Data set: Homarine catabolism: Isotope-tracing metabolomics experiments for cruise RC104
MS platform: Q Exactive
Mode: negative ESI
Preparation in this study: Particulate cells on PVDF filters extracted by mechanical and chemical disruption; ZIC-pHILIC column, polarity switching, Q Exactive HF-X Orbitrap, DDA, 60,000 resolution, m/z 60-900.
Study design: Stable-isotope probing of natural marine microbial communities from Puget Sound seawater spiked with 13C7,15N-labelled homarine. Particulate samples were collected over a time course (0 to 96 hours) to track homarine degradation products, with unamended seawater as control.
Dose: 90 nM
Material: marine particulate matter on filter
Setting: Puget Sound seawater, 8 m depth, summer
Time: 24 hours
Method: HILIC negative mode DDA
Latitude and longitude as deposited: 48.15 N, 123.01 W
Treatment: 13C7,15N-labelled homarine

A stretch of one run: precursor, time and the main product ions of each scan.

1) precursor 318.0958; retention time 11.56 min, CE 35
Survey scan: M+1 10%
60.992 0.17 / 61.987 0.02 / 78.958 0.48 / 96.968 0.07 / 122.984 0.03 / 124.006 0.09 / 125.000 0.18 / 152.995 0.14 / 171.006 1.00 / 182.058 0.05 / 197.022 0.20 / 220.094 0.03 / 220.105 0.05 / 226.048 0.07 / 256.096 0.06

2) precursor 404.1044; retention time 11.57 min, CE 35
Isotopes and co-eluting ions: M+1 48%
61.987 1.00 / 124.006 0.03 / 374.861 0.04

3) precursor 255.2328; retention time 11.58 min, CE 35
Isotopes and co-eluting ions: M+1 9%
78.958 0.05 / 80.916 0.01 / 124.006 0.01 / 148.961 0.01 / 152.995 0.01 / 182.058 0.02 / 188.939 0.01 / 192.988 0.01 / 216.934 0.01 / 218.972 0.02 / 226.939 0.01 / 244.929 0.01 / 255.233 1.00

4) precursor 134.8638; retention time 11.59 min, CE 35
75.008 0.02 / 134.864 1.00

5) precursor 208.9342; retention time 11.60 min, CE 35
53.908 0.02 / 61.987 0.41 / 74.993 0.02 / 78.958 0.13 / 79.956 0.04 / 94.980 0.18 / 95.987 0.02 / 121.028 0.06 / 124.006 1.00 / 148.961 0.03 / 152.926 0.03 / 154.946 0.06 / 156.181 0.02 / 165.018 0.02 / 172.957 0.06 / 182.905 0.04 / 194.936 0.02

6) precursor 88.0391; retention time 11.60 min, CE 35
51.990 0.02 / 61.968 0.02 / 83.051 0.02 / 88.039 1.00

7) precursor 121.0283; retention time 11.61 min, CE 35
53.078 0.06 / 54.955 0.06 / 63.961 0.06 / 65.997 0.16 / 76.039 0.06 / 80.968 0.07 / 81.912 0.07 / 85.085 0.07 / 93.034 0.21 / 94.992 0.17 / 121.028 1.00

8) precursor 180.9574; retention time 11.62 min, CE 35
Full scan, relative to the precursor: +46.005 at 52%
61.987 0.04 / 74.993 1.00 / 78.918 0.02 / 78.958 0.11 / 80.916 0.07 / 95.975 0.04 / 124.006 0.04 / 137.024 0.02 / 140.965 0.52 / 152.995 0.05 / 158.975 0.16 / 180.958 0.05

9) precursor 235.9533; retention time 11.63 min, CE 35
50.950 0.04 / 61.987 1.00 / 64.006 0.04 / 70.014 0.05 / 73.040 0.06 / 73.057 0.04 / 99.082 0.04 / 100.097 0.05 / 115.098 0.05 / 145.173 0.05 / 177.091 0.07 / 178.095 0.11 / 185.832 0.04 / 220.906 0.15

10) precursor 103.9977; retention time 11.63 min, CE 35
51.970 0.17 / 53.990 0.18 / 60.008 1.00 / 73.995 0.16 / 82.989 0.18 / 95.913 0.17

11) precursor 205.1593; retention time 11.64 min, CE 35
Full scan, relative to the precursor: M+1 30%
56.995 0.02 / 124.007 0.01 / 143.070 0.01 / 148.961 0.01 / 164.939 0.01 / 166.054 0.01 / 205.159 1.00

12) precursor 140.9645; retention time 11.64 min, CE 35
52.979 0.02 / 63.961 0.13 / 74.993 1.00 / 93.034 0.03

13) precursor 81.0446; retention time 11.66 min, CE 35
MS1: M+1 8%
64.018 0.05 / 65.013 0.18 / 81.045 1.00

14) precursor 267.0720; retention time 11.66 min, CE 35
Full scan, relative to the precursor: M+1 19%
59.013 0.14 / 61.987 0.02 / 71.013 0.11 / 73.028 0.04 / 75.008 0.05 / 83.013 0.02 / 85.028 0.04 / 87.008 0.19 / 89.023 0.08 / 94.979 0.02 / 95.013 0.01 / 101.023 0.14 / 105.018 0.04 / 113.023 0.04 / 119.034 0.04 / 119.873 0.01 / 135.005 0.01 / 146.819 0.01 / 158.973 0.01 / 202.200 0.01 / 215.805 0.11 / 219.051 0.04 / 237.061 0.12 / 249.062 0.03 / 267.072 1.00

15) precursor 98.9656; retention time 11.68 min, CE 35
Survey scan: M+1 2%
60.992 1.00 / 67.043 0.92 / 72.910 0.97

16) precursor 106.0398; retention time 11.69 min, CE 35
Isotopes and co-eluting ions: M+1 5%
59.995 0.03 / 64.018 0.11 / 65.013 0.14 / 79.029 0.01 / 103.919 0.01 / 106.040 1.00

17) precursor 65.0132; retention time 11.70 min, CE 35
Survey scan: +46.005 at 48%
64.006 0.02 / 64.969 0.01 / 64.988 0.01 / 65.013 1.00

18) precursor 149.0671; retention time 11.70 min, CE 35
63.991 0.03 / 74.993 1.00 / 75.993 0.03 / 76.070 0.02 / 82.971 0.02

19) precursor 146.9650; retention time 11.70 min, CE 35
61.987 1.00 / 85.028 0.02 / 87.008 0.04 / 105.045 0.03 / 106.040 0.03

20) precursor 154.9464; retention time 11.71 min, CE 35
63.961 0.01 / 78.972 0.03 / 79.980 0.04 / 92.049 0.40 / 154.947 1.00

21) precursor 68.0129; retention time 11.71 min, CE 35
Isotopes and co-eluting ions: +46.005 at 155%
50.002 0.41 / 57.729 0.01 / 64.294 0.02 / 64.339 0.02 / 65.150 0.01 / 65.997 0.03 / 68.013 1.00

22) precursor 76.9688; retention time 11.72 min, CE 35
59.966 0.04 / 76.969 1.00

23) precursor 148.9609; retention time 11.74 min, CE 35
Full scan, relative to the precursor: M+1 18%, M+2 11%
61.885 0.01 / 70.932 0.01 / 72.878 0.01 / 74.993 0.60 / 79.923 0.02 / 106.040 0.03 / 109.133 0.02 / 148.961 1.00

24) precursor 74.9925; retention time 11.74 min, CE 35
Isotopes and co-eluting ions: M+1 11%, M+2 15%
59.966 0.02 / 72.992 0.01 / 74.993 1.00

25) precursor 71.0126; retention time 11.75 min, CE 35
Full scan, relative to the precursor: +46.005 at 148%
54.312 0.05 / 60.187 0.05 / 71.013 1.00

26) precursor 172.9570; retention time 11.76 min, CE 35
76.969 0.03 / 90.970 0.10 / 94.979 0.03 / 129.055 0.04 / 132.983 0.03 / 154.947 1.00 / 172.957 0.41

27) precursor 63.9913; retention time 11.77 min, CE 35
63.961 0.03 / 63.991 1.00 / 63.999 0.15

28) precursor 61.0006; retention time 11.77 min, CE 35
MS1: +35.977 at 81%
60.992 1.00

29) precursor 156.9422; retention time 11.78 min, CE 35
74.993 0.03 / 90.970 1.00 / 93.053 0.09 / 130.040 0.03 / 156.943 0.06

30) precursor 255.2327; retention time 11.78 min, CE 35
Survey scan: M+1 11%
148.961 0.02 / 172.915 0.01 / 188.954 0.01 / 192.951 0.01 / 214.933 0.02 / 218.961 0.02 / 236.901 0.01 / 255.233 1.00

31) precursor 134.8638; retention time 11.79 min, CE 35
75.008 0.01 / 134.864 1.00

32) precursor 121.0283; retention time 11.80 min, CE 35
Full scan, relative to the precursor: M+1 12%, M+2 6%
59.984 0.04 / 61.987 0.04 / 65.013 0.06 / 65.997 0.14 / 73.061 0.05 / 79.877 0.05 / 93.033 0.15 / 94.029 0.06 / 94.992 0.14 / 121.028 1.00

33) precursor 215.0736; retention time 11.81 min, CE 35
64.969 0.01 / 65.957 0.13 / 66.965 0.23 / 74.993 0.02 / 90.970 0.01 / 92.049 0.03 / 93.053 0.04 / 93.976 0.01 / 94.037 0.01 / 109.065 0.01 / 133.821 0.01 / 136.023 0.01 / 138.039 0.02 / 138.047 0.01 / 139.042 0.02 / 142.996 0.03 / 144.000 0.05 / 144.008 0.04 / 147.100 0.08 / 147.969 0.01 / 148.961 0.26 / 149.116 0.13 / 149.962 0.01 / 156.942 0.01 / 158.007 0.02 / 159.011 0.03 / 171.019 0.01 / 172.003 0.01 / 174.941 0.06 / 188.954 0.03 / 192.951 0.05 / 215.074 1.00

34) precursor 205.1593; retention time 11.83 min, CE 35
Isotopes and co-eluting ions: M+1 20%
56.995 0.03 / 78.918 0.01 / 138.914 0.01 / 145.061 0.01 / 148.961 0.01 / 164.939 0.01 / 189.128 0.01 / 190.919 0.01 / 205.159 1.00

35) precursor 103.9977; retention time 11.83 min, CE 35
53.903 0.12 / 60.008 1.00 / 67.052 0.12 / 96.993 0.14

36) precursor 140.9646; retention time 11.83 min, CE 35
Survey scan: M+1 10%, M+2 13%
63.961 0.09 / 74.993 1.00 / 75.993 0.02

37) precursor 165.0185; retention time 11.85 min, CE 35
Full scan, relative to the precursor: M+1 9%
82.040 0.02 / 90.970 0.22 / 121.028 1.00 / 149.009 0.03 / 165.019 0.12

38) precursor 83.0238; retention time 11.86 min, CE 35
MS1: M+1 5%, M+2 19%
68.000 0.01 / 83.024 1.00

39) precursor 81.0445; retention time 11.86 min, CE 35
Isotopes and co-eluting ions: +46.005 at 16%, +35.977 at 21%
64.018 0.04 / 65.013 0.17 / 81.045 1.00

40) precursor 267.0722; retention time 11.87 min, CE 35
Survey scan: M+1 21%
59.013 0.12 / 61.987 0.03 / 71.013 0.12 / 73.028 0.04 / 75.008 0.08 / 83.013 0.02 / 85.028 0.05 / 87.008 0.16 / 87.920 0.02 / 89.023 0.06 / 99.007 0.02 / 101.023 0.10 / 105.018 0.02 / 113.023 0.05 / 119.034 0.03 / 129.018 0.02 / 155.013 0.02 / 183.992 0.02 / 219.051 0.03 / 237.062 0.08 / 249.061 0.03 / 249.965 0.02 / 267.072 1.00
